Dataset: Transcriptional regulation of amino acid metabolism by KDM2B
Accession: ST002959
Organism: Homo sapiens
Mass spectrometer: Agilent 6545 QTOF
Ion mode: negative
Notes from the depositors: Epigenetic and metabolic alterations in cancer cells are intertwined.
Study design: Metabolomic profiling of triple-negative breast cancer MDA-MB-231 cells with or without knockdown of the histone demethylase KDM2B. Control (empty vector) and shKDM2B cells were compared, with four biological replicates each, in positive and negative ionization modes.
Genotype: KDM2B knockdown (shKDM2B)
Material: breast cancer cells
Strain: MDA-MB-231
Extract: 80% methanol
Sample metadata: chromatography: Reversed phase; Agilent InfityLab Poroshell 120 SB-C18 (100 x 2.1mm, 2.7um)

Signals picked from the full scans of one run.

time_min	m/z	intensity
17.15	291.0077	1.8e5
17.15	308.0427	3.9e4
17.19	443.3495	1.3e5
17.20	441.2524	8.4e4
17.22	257.2121	2.1e5
17.22	421.2278	1.0e5
17.23	285.2436	3.8e4
17.26	465.2892	7.2e4
17.27	163.0047	7.3e4
17.30	297.2436	1.4e5
17.30	417.0172	3.6e4
17.32	485.2787	4.5e4
17.33	323.1902	1.3e5
17.33	540.3323	8.3e4
17.33	451.0384	4.5e4
17.33	413.0246	4.2e4
17.34	315.0278	3.7e4
17.36	339.2151	8.4e4
17.36	317.2338	7.1e4
17.38	377.2731	4.1e4
17.39	327.2539	8.8e4
17.39	383.3172	4.8e4
17.39	417.0002	4.3e4
17.41	451.0025	4.3e4
17.44	297.2441	2.4e5
17.46	445.0318	3.7e4
17.46	160.9753	4.5e4
17.46	201.0219	4.1e4
17.46	485.0053	3.6e4
17.48	283.2277	1.2e5
17.48	478.2943	4.5e4
17.48	299.2594	1.8e5
17.48	451.0383	4.6e4
17.49	361.1665	3.8e4
17.50	451.3068	5.2e4
17.50	313.2387	4.0e4
17.50	413.0048	3.9e4
17.52	163.0387	7.2e4
17.53	540.3321	1.6e5
17.53	566.3465	9.0e4
17.54	349.0559	4.7e4
17.57	163.0047	7.7e4
17.57	335.1904	4.2e4
17.59	417.0176	3.6e4
17.60	303.0561	4.8e4
17.61	367.2162	7.5e4
17.61	528.3107	4.1e4
17.61	413.0250	4.0e4
17.63	285.2070	1.4e5
17.63	312.2544	6.1e4
17.64	433.3336	4.9e4
17.64	343.2489	4.2e4
17.64	529.0311	3.9e4
17.65	299.2594	1.9e5
17.66	297.2441	2.9e5
17.69	417.0179	3.9e4
17.70	327.1806	1.3e5
17.70	393.1718	7.1e4
17.70	201.0220	4.0e4
17.74	160.9753	3.8e4
17.75	481.0130	3.8e4
17.76	341.2702	9.9e4
17.76	566.3469	3.6e4
17.78	160.8411	2.9e5
17.78	411.2428	4.1e4
17.79	265.1481	4.7e4
17.81	630.4426	4.5e4
17.81	417.0007	4.3e4
17.82	365.0242	5.4e4
17.82	497.0245	4.4e4
17.82	435.0080	4.2e4
17.83	571.4971	6.8e4
17.83	161.0232	5.3e4
17.83	613.3641	4.8e4
17.84	170.8698	3.7e4
17.85	419.3013	4.6e4
17.85	136.9086	3.6e4
17.86	102.9554	1.2e5
17.86	180.9721	8.2e4
17.86	451.0025	4.1e4
17.86	403.0210	3.7e4
17.86	417.0173	3.6e4
17.89	303.0563	4.6e4
17.90	583.5340	4.7e4
17.90	283.0009	4.6e4
17.91	279.0484	5.5e4
17.91	483.0081	5.4e4
17.91	613.4295	5.2e4
17.91	371.0149	4.8e4
17.91	527.3549	3.7e4
17.92	435.2111	1.5e5
17.92	469.0290	7.0e4
17.92	553.4964	5.3e4
17.92	418.3443	4.9e4
17.92	467.0145	4.3e4
17.92	343.2490	4.3e4
17.93	379.0020	3.9e4
17.94	173.0231	8.9e4
17.96	269.2125	4.3e4
17.98	551.4038	5.5e4
